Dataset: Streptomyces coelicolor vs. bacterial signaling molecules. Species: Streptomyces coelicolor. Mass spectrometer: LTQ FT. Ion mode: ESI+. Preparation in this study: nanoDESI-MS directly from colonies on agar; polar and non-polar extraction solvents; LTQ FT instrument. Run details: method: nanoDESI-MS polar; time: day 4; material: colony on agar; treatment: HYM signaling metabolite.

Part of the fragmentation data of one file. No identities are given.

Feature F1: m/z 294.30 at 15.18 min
95.05 -> 3; 97.05 -> 5; 109.04 -> 4; 110.89 -> 4; 123.05 -> 5; 135.12 -> 5; 136.99 -> 3; 138.88 -> 4; 149.07 -> 7; 163.02 -> 3; 164.79 -> 11; 177.01 -> 3; 179.16 -> 4; 190.96 -> 5; 193.16 -> 4; 275.21 -> 100; 276.18 -> 20; 276.95 -> 3

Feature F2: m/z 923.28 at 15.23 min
786.86 -> 28; 853.75 -> 51; 854.47 -> 45; 855.10 -> 78; 856.03 -> 61; 875.80 -> 29; 876.52 -> 69; 887.32 -> 41; 888.27 -> 41; 888.90 -> 53; 889.94 -> 42; 890.80 -> 47; 898.86 -> 36; 899.58 -> 60; 900.50 -> 47; 903.83 -> 73; 904.80 -> 100; 905.99 -> 27

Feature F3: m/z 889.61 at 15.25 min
819.69 -> 66; 820.84 -> 100; 821.79 -> 87; 841.83 -> 31; 842.84 -> 65; 843.87 -> 24; 846.16 -> 32; 846.91 -> 39; 853.68 -> 26; 855.21 -> 60; 856.73 -> 44; 865.16 -> 34; 866.20 -> 35; 866.91 -> 39; 869.88 -> 80; 870.84 -> 89; 871.85 -> 80; 872.82 -> 19

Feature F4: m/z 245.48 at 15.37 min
108.89 -> 8; 119.96 -> 11; 128.99 -> 6; 146.98 -> 29; 155.96 -> 8; 158.88 -> 4; 176.85 -> 31; 181.02 -> 15; 198.06 -> 7; 199.96 -> 5; 201.03 -> 7; 202.02 -> 23; 208.98 -> 4; 217.06 -> 23; 226.09 -> 44; 226.96 -> 100; 228.01 -> 22; 229.04 -> 5

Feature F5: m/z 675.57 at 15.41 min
321.33 -> 5; 338.31 -> 100; 471.05 -> 7; 537.78 -> 13; 538.75 -> 17; 539.83 -> 7; 561.96 -> 28; 563.05 -> 6; 590.84 -> 5; 605.93 -> 26; 606.87 -> 23; 607.89 -> 15; 627.94 -> 14; 628.81 -> 27; 629.95 -> 8; 655.69 -> 6; 656.59 -> 18; 658.09 -> 9

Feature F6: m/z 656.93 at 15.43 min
462.28 -> 15; 475.05 -> 7; 505.04 -> 8; 506.01 -> 21; 526.14 -> 9; 559.12 -> 7; 567.96 -> 8; 588.09 -> 11; 588.77 -> 12; 589.94 -> 6; 603.90 -> 14; 606.87 -> 8; 610.83 -> 13; 614.78 -> 6; 621.68 -> 7; 629.77 -> 10; 638.60 -> 100; 639.84 -> 51

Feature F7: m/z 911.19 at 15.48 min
773.84 -> 26; 827.83 -> 24; 841.83 -> 83; 842.80 -> 54; 843.86 -> 57; 863.76 -> 43; 864.56 -> 100; 865.19 -> 56; 869.44 -> 21; 876.75 -> 26; 877.29 -> 31; 877.82 -> 36; 878.38 -> 30; 887.60 -> 78; 888.66 -> 43; 891.72 -> 67; 892.72 -> 77; 893.81 -> 43

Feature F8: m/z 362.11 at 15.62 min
180.78 -> 5; 213.97 -> 100; 214.93 -> 6; 216.89 -> 4; 225.93 -> 16; 226.90 -> 14; 270.72 -> 12; 292.91 -> 19; 293.83 -> 7; 294.98 -> 6; 300.75 -> 41; 301.84 -> 5; 316.13 -> 6; 318.99 -> 4; 325.89 -> 16; 343.06 -> 18; 344.04 -> 18; 345.17 -> 6

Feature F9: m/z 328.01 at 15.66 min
133.01 -> 12; 176.16 -> 8; 180.84 -> 10; 190.89 -> 85; 215.12 -> 21; 233.13 -> 28; 242.93 -> 16; 251.01 -> 30; 258.87 -> 100; 260.07 -> 16; 261.03 -> 10; 266.97 -> 9; 280.95 -> 48; 299.00 -> 13; 308.99 -> 54; 309.99 -> 46; 311.03 -> 24; 316.69 -> 7

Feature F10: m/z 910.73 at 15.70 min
824.92 -> 15; 840.85 -> 35; 841.67 -> 93; 842.87 -> 64; 862.69 -> 27; 863.30 -> 23; 864.22 -> 29; 864.83 -> 34; 868.75 -> 27; 875.45 -> 27; 876.28 -> 50; 876.87 -> 23; 877.76 -> 49; 886.45 -> 100; 887.59 -> 41; 890.98 -> 17; 891.79 -> 45; 892.79 -> 36

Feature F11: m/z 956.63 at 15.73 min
818.70 -> 41; 886.43 -> 45; 887.01 -> 40; 887.74 -> 62; 888.73 -> 62; 908.57 -> 43; 909.13 -> 41; 910.77 -> 39; 921.17 -> 100; 922.03 -> 89; 922.97 -> 20; 924.10 -> 24; 931.53 -> 22; 932.31 -> 73; 933.73 -> 42; 937.16 -> 35; 938.78 -> 60; 956.35 -> 21

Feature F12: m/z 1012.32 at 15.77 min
874.72 -> 41; 942.46 -> 43; 943.00 -> 47; 943.67 -> 89; 944.37 -> 52; 945.08 -> 48; 964.51 -> 84; 965.73 -> 52; 966.49 -> 32; 967.11 -> 33; 977.16 -> 56; 977.97 -> 72; 979.44 -> 47; 987.83 -> 64; 988.52 -> 48; 992.70 -> 100; 993.69 -> 43; 994.60 -> 33

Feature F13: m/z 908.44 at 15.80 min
770.79 -> 35; 772.82 -> 33; 838.87 -> 48; 839.44 -> 36; 839.99 -> 58; 840.88 -> 90; 860.94 -> 90; 861.99 -> 80; 862.81 -> 35; 873.19 -> 67; 874.00 -> 37; 883.84 -> 38; 884.82 -> 68; 885.50 -> 34; 888.93 -> 100; 889.84 -> 58; 890.44 -> 59; 890.95 -> 40

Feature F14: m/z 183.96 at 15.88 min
101.90 -> 6; 104.86 -> 37; 108.97 -> 11; 112.00 -> 7; 123.06 -> 14; 124.93 -> 6; 127.03 -> 6; 136.95 -> 21; 137.88 -> 23; 138.99 -> 8; 141.94 -> 28; 154.94 -> 34; 155.91 -> 12; 164.89 -> 96; 165.93 -> 100; 167.09 -> 10; 171.31 -> 16; 174.33 -> 39

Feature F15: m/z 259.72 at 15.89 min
122.72 -> 100; 123.90 -> 2; 129.07 -> 2; 139.93 -> 7; 141.00 -> 3; 141.93 -> 6; 171.09 -> 2; 174.84 -> 3; 185.02 -> 2; 190.81 -> 82; 191.85 -> 4; 200.94 -> 2; 213.05 -> 2; 215.11 -> 2; 231.09 -> 2; 241.04 -> 9; 241.95 -> 12; 243.14 -> 3

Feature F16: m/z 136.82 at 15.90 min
69.94 -> 9; 73.79 -> 6; 81.00 -> 18; 88.95 -> 6; 90.88 -> 97; 93.89 -> 18; 94.99 -> 27; 108.04 -> 41; 108.98 -> 25; 109.79 -> 11; 113.14 -> 15; 117.90 -> 66; 118.97 -> 100; 120.04 -> 17; 121.13 -> 17; 124.34 -> 20; 125.52 -> 8; 132.15 -> 12

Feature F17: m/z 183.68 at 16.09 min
84.99 -> 8; 105.03 -> 17; 108.96 -> 21; 114.84 -> 10; 122.83 -> 7; 136.99 -> 28; 137.86 -> 23; 140.01 -> 5; 141.83 -> 21; 153.76 -> 10; 155.01 -> 27; 155.93 -> 17; 160.48 -> 9; 164.96 -> 90; 165.92 -> 100; 167.00 -> 8; 171.23 -> 21; 174.37 -> 47

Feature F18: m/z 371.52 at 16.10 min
117.97 -> 22; 223.92 -> 3; 235.07 -> 1; 254.06 -> 100; 255.12 -> 13; 302.89 -> 1; 326.91 -> 2; 352.13 -> 3; 353.05 -> 4; 354.08 -> 2

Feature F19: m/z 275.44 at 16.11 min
117.94 -> 10; 122.77 -> 24; 155.96 -> 20; 156.93 -> 21; 157.88 -> 61; 170.77 -> 2; 175.04 -> 5; 190.77 -> 100; 206.80 -> 66; 214.90 -> 5; 228.97 -> 3; 229.79 -> 2; 231.12 -> 3; 244.50 -> 2; 256.08 -> 6; 256.98 -> 14; 258.12 -> 8; 259.02 -> 5

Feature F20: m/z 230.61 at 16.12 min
69.87 -> 7; 83.94 -> 3; 115.91 -> 4; 125.89 -> 6; 126.95 -> 5; 129.98 -> 7; 132.89 -> 4; 142.94 -> 3; 165.94 -> 3; 170.98 -> 6; 172.02 -> 14; 185.01 -> 3; 185.99 -> 100; 186.98 -> 10; 188.99 -> 3; 212.08 -> 10; 213.01 -> 33; 213.96 -> 6

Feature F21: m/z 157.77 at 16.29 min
69.95 -> 1; 70.79 -> 1; 72.75 -> 2; 73.93 -> 17; 74.92 -> 10; 96.81 -> 3; 97.83 -> 2; 98.82 -> 5; 101.98 -> 4; 111.90 -> 30; 112.88 -> 65; 113.85 -> 100; 114.83 -> 1; 129.80 -> 1; 130.82 -> 2; 131.81 -> 4; 138.93 -> 1; 140.90 -> 1

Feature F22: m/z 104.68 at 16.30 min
55.85 -> 2; 57.82 -> 27; 58.87 -> 1; 59.88 -> 50; 60.96 -> 4; 61.80 -> 1; 83.47 -> 2; 84.03 -> 1; 85.88 -> 58; 86.86 -> 100; 87.94 -> 3; 91.78 -> 2; 92.36 -> 6

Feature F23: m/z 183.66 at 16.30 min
104.83 -> 8; 109.07 -> 7; 111.84 -> 6; 136.95 -> 22; 137.93 -> 24; 141.76 -> 21; 152.01 -> 7; 155.00 -> 18; 156.10 -> 6; 160.01 -> 6; 160.57 -> 7; 162.52 -> 8; 164.94 -> 81; 165.99 -> 100; 167.05 -> 6; 170.88 -> 6; 171.42 -> 21; 174.31 -> 44

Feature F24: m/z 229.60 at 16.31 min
69.87 -> 71; 70.95 -> 4; 115.91 -> 14; 132.94 -> 5; 142.90 -> 2; 158.95 -> 2; 165.99 -> 4; 167.87 -> 10; 181.02 -> 6; 183.05 -> 27; 184.17 -> 5; 185.99 -> 100; 188.05 -> 2; 194.06 -> 2; 205.86 -> 4; 210.99 -> 39; 212.04 -> 19; 213.10 -> 23

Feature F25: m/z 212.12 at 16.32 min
69.81 -> 90; 84.81 -> 12; 112.98 -> 12; 128.97 -> 12; 141.02 -> 14; 142.06 -> 13; 166.09 -> 53; 166.95 -> 13; 168.12 -> 25; 169.01 -> 86; 169.97 -> 41; 176.15 -> 20; 183.01 -> 98; 184.11 -> 100; 185.10 -> 22; 194.04 -> 66; 195.02 -> 81; 196.96 -> 16

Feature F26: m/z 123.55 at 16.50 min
69.86 -> 33; 73.90 -> 20; 74.86 -> 7; 79.82 -> 23; 80.94 -> 14; 81.84 -> 59; 82.78 -> 24; 91.97 -> 14; 94.79 -> 43; 95.45 -> 11; 99.54 -> 12; 102.44 -> 9; 104.64 -> 66; 105.82 -> 16; 111.28 -> 7; 111.87 -> 13; 113.64 -> 100; 114.46 -> 17

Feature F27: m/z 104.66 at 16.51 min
55.84 -> 3; 57.82 -> 25; 59.88 -> 47; 60.89 -> 2; 84.05 -> 1; 85.82 -> 64; 86.84 -> 100; 87.96 -> 4; 92.07 -> 10

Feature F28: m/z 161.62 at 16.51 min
59.89 -> 19; 83.87 -> 7; 89.88 -> 64; 90.84 -> 2; 97.91 -> 5; 101.95 -> 6; 102.87 -> 16; 114.87 -> 28; 116.02 -> 4; 118.89 -> 2; 129.91 -> 11; 132.10 -> 2; 132.89 -> 78; 133.95 -> 3; 142.30 -> 2; 142.91 -> 100; 143.93 -> 70; 151.67 -> 2

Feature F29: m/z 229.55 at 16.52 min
69.86 -> 77; 70.87 -> 3; 115.93 -> 17; 132.93 -> 6; 142.92 -> 2; 165.90 -> 5; 167.89 -> 14; 168.98 -> 2; 181.01 -> 7; 183.04 -> 29; 184.00 -> 5; 186.03 -> 100; 194.07 -> 2; 205.95 -> 3; 210.20 -> 2; 210.97 -> 52; 211.99 -> 18; 213.00 -> 27

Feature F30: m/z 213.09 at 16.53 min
69.85 -> 97; 84.01 -> 9; 112.88 -> 7; 128.04 -> 8; 138.93 -> 10; 140.87 -> 7; 152.24 -> 9; 166.01 -> 18; 167.03 -> 21; 169.00 -> 100; 169.94 -> 14; 175.90 -> 7; 183.03 -> 7; 184.01 -> 88; 184.98 -> 27; 194.06 -> 16; 195.01 -> 77; 196.92 -> 6

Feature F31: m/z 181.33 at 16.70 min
111.83 -> 11; 112.70 -> 13; 119.99 -> 14; 120.87 -> 18; 122.89 -> 12; 124.96 -> 24; 133.90 -> 11; 135.00 -> 20; 135.87 -> 71; 136.95 -> 20; 138.07 -> 14; 144.98 -> 14; 151.85 -> 17; 152.92 -> 31; 153.94 -> 31; 161.95 -> 41; 162.92 -> 100; 164.02 -> 11

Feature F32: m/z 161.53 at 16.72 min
59.95 -> 16; 83.84 -> 12; 89.86 -> 80; 97.93 -> 7; 101.03 -> 2; 101.92 -> 3; 102.87 -> 12; 104.96 -> 3; 114.91 -> 34; 116.04 -> 2; 119.07 -> 3; 129.94 -> 10; 132.38 -> 6; 132.90 -> 80; 135.09 -> 2; 142.93 -> 100; 143.96 -> 49; 144.71 -> 2

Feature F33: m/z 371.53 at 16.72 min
117.96 -> 23; 118.93 -> 1; 157.89 -> 1; 199.16 -> 2; 223.86 -> 4; 234.98 -> 1; 254.06 -> 100; 255.13 -> 14; 256.13 -> 1; 257.21 -> 2; 302.93 -> 2; 327.12 -> 1; 352.13 -> 4; 353.08 -> 8; 354.10 -> 4

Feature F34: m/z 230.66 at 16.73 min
69.82 -> 5; 70.82 -> 3; 115.85 -> 3; 125.90 -> 6; 126.91 -> 3; 129.97 -> 9; 133.02 -> 4; 153.98 -> 3; 165.94 -> 3; 171.03 -> 6; 171.99 -> 16; 183.99 -> 4; 185.02 -> 3; 186.00 -> 100; 187.06 -> 10; 212.04 -> 9; 213.01 -> 31; 214.06 -> 5

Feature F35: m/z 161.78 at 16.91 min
59.85 -> 22; 83.84 -> 8; 89.87 -> 71; 98.03 -> 7; 101.98 -> 7; 102.84 -> 16; 105.03 -> 3; 114.87 -> 36; 115.95 -> 6; 116.94 -> 2; 118.86 -> 2; 126.03 -> 2; 129.90 -> 14; 132.83 -> 83; 133.96 -> 3; 142.93 -> 100; 143.97 -> 54; 151.66 -> 3

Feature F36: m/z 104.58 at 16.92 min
55.90 -> 3; 57.85 -> 22; 59.84 -> 55; 60.73 -> 3; 83.19 -> 2; 85.89 -> 55; 86.82 -> 100; 87.85 -> 2; 92.09 -> 11

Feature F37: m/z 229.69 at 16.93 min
69.85 -> 55; 70.83 -> 3; 115.95 -> 13; 117.94 -> 2; 126.90 -> 1; 131.96 -> 1; 132.92 -> 3; 142.84 -> 1; 165.93 -> 3; 167.85 -> 10; 180.99 -> 8; 183.10 -> 23; 184.14 -> 3; 186.01 -> 100; 205.99 -> 3; 210.98 -> 34; 212.00 -> 16; 213.05 -> 15

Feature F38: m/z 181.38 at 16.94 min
112.79 -> 11; 122.89 -> 9; 124.89 -> 7; 134.95 -> 9; 135.92 -> 38; 136.89 -> 7; 137.99 -> 8; 152.03 -> 7; 152.94 -> 10; 154.02 -> 11; 160.41 -> 19; 162.00 -> 10; 162.97 -> 43; 163.94 -> 22; 164.94 -> 100; 169.13 -> 14; 171.66 -> 9; 172.41 -> 7

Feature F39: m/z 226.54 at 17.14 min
83.90 -> 10; 98.01 -> 1; 128.93 -> 4; 151.92 -> 6; 157.90 -> 2; 158.88 -> 2; 161.88 -> 13; 185.96 -> 1; 208.03 -> 10; 209.05 -> 100; 210.06 -> 12

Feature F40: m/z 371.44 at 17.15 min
117.97 -> 22; 118.90 -> 2; 155.88 -> 2; 158.03 -> 2; 199.14 -> 3; 223.95 -> 4; 234.99 -> 2; 249.93 -> 2; 252.97 -> 2; 254.06 -> 100; 255.11 -> 25; 257.13 -> 2; 280.97 -> 1; 303.00 -> 2; 303.99 -> 1; 352.11 -> 8; 353.13 -> 7; 354.08 -> 3

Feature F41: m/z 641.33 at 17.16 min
291.03 -> 1; 344.97 -> 2; 392.96 -> 2; 453.06 -> 28; 454.08 -> 3; 556.87 -> 2; 622.97 -> 100; 623.99 -> 15

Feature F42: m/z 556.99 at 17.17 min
370.93 -> 5; 387.08 -> 5; 388.00 -> 9; 401.04 -> 4; 402.10 -> 7; 403.23 -> 9; 404.91 -> 4; 470.96 -> 7; 471.87 -> 100; 472.78 -> 70; 473.68 -> 8; 487.77 -> 5; 488.92 -> 28; 489.83 -> 11; 497.98 -> 6; 510.96 -> 15; 530.63 -> 6; 537.74 -> 4

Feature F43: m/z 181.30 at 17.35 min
111.90 -> 11; 112.83 -> 35; 120.97 -> 14; 122.93 -> 13; 125.01 -> 18; 133.98 -> 17; 134.98 -> 15; 135.79 -> 50; 136.94 -> 15; 137.88 -> 17; 151.98 -> 15; 152.98 -> 27; 153.96 -> 18; 161.96 -> 43; 163.00 -> 100; 164.05 -> 22; 164.88 -> 23; 171.85 -> 13

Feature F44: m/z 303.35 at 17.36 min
122.78 -> 17; 142.96 -> 6; 147.11 -> 4; 165.80 -> 4; 170.96 -> 6; 189.08 -> 6; 212.16 -> 7; 235.04 -> 4; 243.03 -> 9; 244.18 -> 5; 245.04 -> 8; 256.11 -> 22; 256.90 -> 100; 257.99 -> 8; 284.07 -> 30; 285.08 -> 39; 286.04 -> 28; 287.10 -> 23

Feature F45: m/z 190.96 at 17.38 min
60.03 -> 1; 61.90 -> 6; 117.97 -> 2; 122.79 -> 100; 123.99 -> 2; 126.90 -> 1; 130.01 -> 2; 130.93 -> 2; 144.01 -> 2; 144.96 -> 1; 146.99 -> 1; 149.93 -> 1; 158.92 -> 4; 172.00 -> 13; 172.98 -> 44; 173.87 -> 16; 174.85 -> 2

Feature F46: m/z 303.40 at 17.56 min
122.82 -> 17; 147.10 -> 7; 171.06 -> 5; 174.96 -> 6; 189.15 -> 7; 212.27 -> 5; 236.08 -> 5; 243.16 -> 7; 245.06 -> 8; 245.93 -> 5; 256.17 -> 16; 256.91 -> 100; 258.03 -> 9; 260.06 -> 4; 284.10 -> 26; 285.07 -> 33; 286.04 -> 25; 287.07 -> 20

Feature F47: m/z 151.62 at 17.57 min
80.88 -> 4; 92.90 -> 5; 104.93 -> 3; 105.93 -> 1; 106.99 -> 2; 108.97 -> 3; 109.86 -> 100; 110.83 -> 5; 122.93 -> 2; 127.32 -> 2; 127.85 -> 30; 128.77 -> 2; 130.45 -> 8; 132.93 -> 42; 133.91 -> 13; 134.92 -> 4; 139.26 -> 24; 141.86 -> 3

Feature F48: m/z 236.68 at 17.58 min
110.91 -> 5; 117.96 -> 59; 118.92 -> 55; 119.90 -> 6; 132.87 -> 17; 148.81 -> 100; 149.96 -> 6; 162.99 -> 8; 165.96 -> 8; 166.93 -> 13; 176.90 -> 14; 190.98 -> 7; 191.97 -> 47; 192.97 -> 9; 208.07 -> 13; 209.13 -> 5; 218.03 -> 9; 219.00 -> 10

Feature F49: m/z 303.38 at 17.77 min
115.94 -> 4; 122.75 -> 17; 146.95 -> 3; 170.96 -> 4; 189.01 -> 4; 212.22 -> 4; 236.07 -> 5; 243.00 -> 5; 244.10 -> 2; 245.10 -> 5; 256.15 -> 11; 256.87 -> 100; 258.00 -> 8; 258.98 -> 3; 284.07 -> 19; 285.10 -> 27; 286.07 -> 20; 287.07 -> 15

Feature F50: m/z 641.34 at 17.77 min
290.92 -> 1; 320.83 -> 1; 344.89 -> 2; 392.97 -> 4; 434.99 -> 1; 453.03 -> 30; 454.09 -> 4; 622.46 -> 4; 623.01 -> 100; 624.02 -> 15

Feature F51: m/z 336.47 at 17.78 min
120.93 -> 3; 161.04 -> 4; 163.94 -> 16; 164.91 -> 3; 172.97 -> 8; 174.97 -> 4; 199.00 -> 100; 199.98 -> 12; 205.02 -> 9; 216.06 -> 20; 217.03 -> 4; 276.06 -> 20; 277.02 -> 9; 294.16 -> 6; 317.12 -> 8; 318.02 -> 14; 319.09 -> 22; 327.48 -> 4

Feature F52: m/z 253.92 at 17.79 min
139.99 -> 2; 194.10 -> 93; 195.05 -> 100; 207.94 -> 1; 209.08 -> 1; 212.01 -> 7; 220.04 -> 6; 224.93 -> 1; 235.00 -> 2; 236.12 -> 3; 237.02 -> 99

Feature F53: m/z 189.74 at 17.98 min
59.85 -> 12; 85.96 -> 3; 111.94 -> 3; 113.99 -> 2; 123.92 -> 4; 124.89 -> 2; 125.92 -> 7; 128.96 -> 22; 129.94 -> 25; 130.91 -> 1; 142.97 -> 17; 144.00 -> 3; 146.97 -> 1; 157.94 -> 7; 158.99 -> 2; 171.05 -> 100; 171.92 -> 14; 173.01 -> 4

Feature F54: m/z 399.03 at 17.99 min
155.91 -> 6; 206.97 -> 10; 208.05 -> 4; 229.91 -> 5; 246.03 -> 6; 250.02 -> 77; 251.06 -> 5; 261.02 -> 6; 269.95 -> 9; 283.12 -> 6; 284.03 -> 5; 298.04 -> 30; 313.90 -> 50; 329.85 -> 24; 330.97 -> 6; 380.05 -> 23; 381.05 -> 31; 382.02 -> 100

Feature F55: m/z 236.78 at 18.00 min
109.92 -> 6; 117.95 -> 54; 118.89 -> 52; 119.95 -> 8; 132.85 -> 15; 148.88 -> 100; 149.90 -> 5; 162.02 -> 4; 163.07 -> 10; 165.96 -> 11; 166.94 -> 16; 176.92 -> 16; 191.00 -> 7; 191.92 -> 48; 193.01 -> 7; 208.01 -> 16; 218.06 -> 10; 218.99 -> 16

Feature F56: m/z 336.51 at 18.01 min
120.99 -> 4; 160.98 -> 4; 163.96 -> 13; 172.96 -> 7; 174.83 -> 4; 199.03 -> 100; 200.03 -> 10; 204.97 -> 12; 216.03 -> 19; 217.08 -> 5; 276.09 -> 21; 277.06 -> 8; 294.09 -> 7; 301.27 -> 3; 317.12 -> 4; 318.12 -> 17; 319.07 -> 21; 327.63 -> 3

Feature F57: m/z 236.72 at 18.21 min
109.95 -> 5; 117.96 -> 63; 118.95 -> 65; 119.97 -> 6; 132.87 -> 18; 148.83 -> 100; 149.84 -> 6; 163.01 -> 9; 165.94 -> 11; 166.95 -> 17; 176.91 -> 15; 190.98 -> 7; 191.99 -> 47; 192.96 -> 8; 208.03 -> 13; 209.08 -> 4; 218.01 -> 10; 219.11 -> 12

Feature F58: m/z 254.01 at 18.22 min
139.93 -> 2; 165.97 -> 1; 194.01 -> 95; 195.00 -> 100; 209.02 -> 2; 212.05 -> 6; 220.03 -> 6; 235.07 -> 2; 236.13 -> 3; 237.07 -> 89

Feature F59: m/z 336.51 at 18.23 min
120.88 -> 4; 157.03 -> 3; 160.93 -> 3; 163.91 -> 14; 173.02 -> 7; 174.97 -> 2; 199.00 -> 100; 199.97 -> 8; 204.98 -> 12; 216.03 -> 22; 217.03 -> 4; 220.07 -> 2; 276.05 -> 17; 277.04 -> 6; 294.03 -> 7; 301.26 -> 3; 318.10 -> 13; 319.12 -> 21

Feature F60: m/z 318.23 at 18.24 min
168.96 -> 17; 170.04 -> 9; 174.91 -> 26; 181.94 -> 12; 198.03 -> 100; 199.14 -> 17; 257.28 -> 13; 259.04 -> 16; 271.10 -> 10; 273.14 -> 13; 274.26 -> 5; 274.94 -> 10; 289.23 -> 6; 290.02 -> 10; 291.09 -> 5; 299.24 -> 17; 300.08 -> 22; 301.11 -> 28

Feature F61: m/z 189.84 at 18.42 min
59.87 -> 12; 85.94 -> 3; 111.92 -> 2; 113.95 -> 2; 123.90 -> 4; 124.97 -> 3; 125.94 -> 9; 128.95 -> 21; 129.97 -> 26; 130.92 -> 2; 142.98 -> 16; 143.98 -> 3; 146.88 -> 2; 157.93 -> 8; 158.97 -> 3; 170.99 -> 100; 171.95 -> 17; 172.93 -> 7

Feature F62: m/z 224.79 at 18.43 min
94.74 -> 4; 95.82 -> 4; 134.83 -> 2; 151.89 -> 15; 155.91 -> 30; 162.16 -> 1; 164.84 -> 2; 169.05 -> 2; 176.96 -> 2; 177.97 -> 10; 178.94 -> 2; 193.98 -> 1; 194.92 -> 2; 197.08 -> 4; 205.88 -> 100; 206.94 -> 54; 207.95 -> 3; 214.80 -> 2

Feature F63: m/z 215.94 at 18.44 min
69.84 -> 100; 70.90 -> 5; 99.94 -> 3; 115.90 -> 21; 117.95 -> 9; 126.90 -> 8; 155.99 -> 2; 168.99 -> 27; 169.94 -> 5; 173.85 -> 3; 180.99 -> 3; 186.06 -> 2; 186.98 -> 4; 187.98 -> 3; 196.96 -> 23; 197.94 -> 39; 199.00 -> 38; 205.96 -> 4

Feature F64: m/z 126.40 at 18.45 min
59.00 -> 2; 82.82 -> 2; 83.96 -> 25; 84.81 -> 100; 97.96 -> 23; 99.00 -> 2; 101.95 -> 5; 103.91 -> 2; 107.94 -> 20; 109.00 -> 2; 110.01 -> 28; 122.04 -> 6

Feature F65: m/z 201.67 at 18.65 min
74.00 -> 36; 120.89 -> 11; 142.91 -> 7; 145.12 -> 8; 154.87 -> 7; 156.05 -> 10; 157.13 -> 8; 157.81 -> 37; 159.05 -> 15; 159.91 -> 7; 170.79 -> 36; 173.00 -> 23; 173.92 -> 38; 182.99 -> 41; 184.13 -> 100; 185.12 -> 9; 192.01 -> 19; 192.90 -> 8

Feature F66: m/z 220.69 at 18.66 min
90.65 -> 10; 100.84 -> 9; 103.95 -> 82; 116.93 -> 74; 117.86 -> 11; 120.07 -> 7; 132.89 -> 30; 151.91 -> 13; 158.93 -> 9; 160.96 -> 15; 173.99 -> 6; 174.95 -> 11; 176.04 -> 100; 176.98 -> 24; 192.16 -> 7; 199.93 -> 33; 201.93 -> 34; 202.92 -> 52

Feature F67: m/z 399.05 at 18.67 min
155.92 -> 5; 206.99 -> 9; 229.94 -> 8; 245.98 -> 5; 250.06 -> 80; 251.01 -> 7; 260.96 -> 6; 269.96 -> 11; 283.14 -> 7; 284.09 -> 5; 298.06 -> 34; 313.88 -> 42; 329.83 -> 19; 331.01 -> 6; 380.10 -> 25; 381.13 -> 29; 381.94 -> 100; 382.95 -> 6

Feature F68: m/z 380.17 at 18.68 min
190.01 -> 9; 212.83 -> 27; 227.14 -> 9; 229.94 -> 85; 252.28 -> 11; 265.28 -> 9; 269.91 -> 12; 283.14 -> 21; 306.36 -> 16; 308.37 -> 8; 309.28 -> 10; 335.21 -> 22; 337.26 -> 10; 338.43 -> 10; 350.26 -> 9; 353.34 -> 19; 362.20 -> 100; 363.25 -> 55

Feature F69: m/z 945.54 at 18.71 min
434.50 -> 30; 436.70 -> 33; 448.59 -> 27; 450.53 -> 25; 463.42 -> 22; 464.52 -> 44; 465.38 -> 27; 466.58 -> 28; 476.47 -> 37; 477.75 -> 28; 478.64 -> 48; 480.47 -> 35; 492.59 -> 51; 493.54 -> 21; 505.61 -> 21; 925.84 -> 79; 926.74 -> 100; 927.76 -> 98

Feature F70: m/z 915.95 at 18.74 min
423.59 -> 10; 432.55 -> 11; 436.49 -> 17; 449.46 -> 13; 474.43 -> 13; 475.64 -> 14; 478.68 -> 23; 479.36 -> 15; 481.63 -> 17; 690.68 -> 9; 832.67 -> 10; 868.19 -> 11; 868.81 -> 14; 874.14 -> 11; 896.05 -> 11; 896.91 -> 100; 897.82 -> 70; 898.70 -> 24

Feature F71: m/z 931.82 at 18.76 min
394.35 -> 100; 449.58 -> 26; 464.66 -> 50; 466.53 -> 78; 475.55 -> 26; 476.62 -> 29; 493.46 -> 34; 793.83 -> 27; 794.91 -> 89; 795.73 -> 32; 861.59 -> 35; 862.66 -> 25; 884.13 -> 72; 884.94 -> 76; 912.04 -> 60; 912.89 -> 79; 913.81 -> 71; 914.80 -> 45

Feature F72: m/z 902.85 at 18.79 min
449.64 -> 5; 450.64 -> 17; 463.55 -> 5; 464.73 -> 4; 466.55 -> 4; 484.55 -> 4; 490.59 -> 9; 547.68 -> 9; 561.27 -> 4; 805.42 -> 10; 866.00 -> 6; 882.88 -> 79; 883.77 -> 34; 884.84 -> 100; 885.90 -> 93; 901.14 -> 9

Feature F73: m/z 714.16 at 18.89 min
319.12 -> 100; 395.19 -> 54; 397.23 -> 36; 401.19 -> 61; 513.38 -> 35; 515.44 -> 40; 576.78 -> 37; 577.78 -> 26; 595.35 -> 53; 597.53 -> 23; 628.93 -> 24; 629.95 -> 26; 644.75 -> 25; 645.87 -> 32; 646.91 -> 16; 666.86 -> 58; 667.78 -> 54; 696.22 -> 25

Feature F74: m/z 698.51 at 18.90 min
549.98 -> 24; 561.01 -> 29; 597.35 -> 37; 613.06 -> 42; 613.93 -> 40; 614.83 -> 29; 628.94 -> 91; 630.00 -> 51; 630.88 -> 25; 638.19 -> 31; 650.93 -> 56; 653.22 -> 60; 654.28 -> 28; 655.24 -> 39; 679.03 -> 99; 679.96 -> 100; 680.86 -> 99; 681.51 -> 34
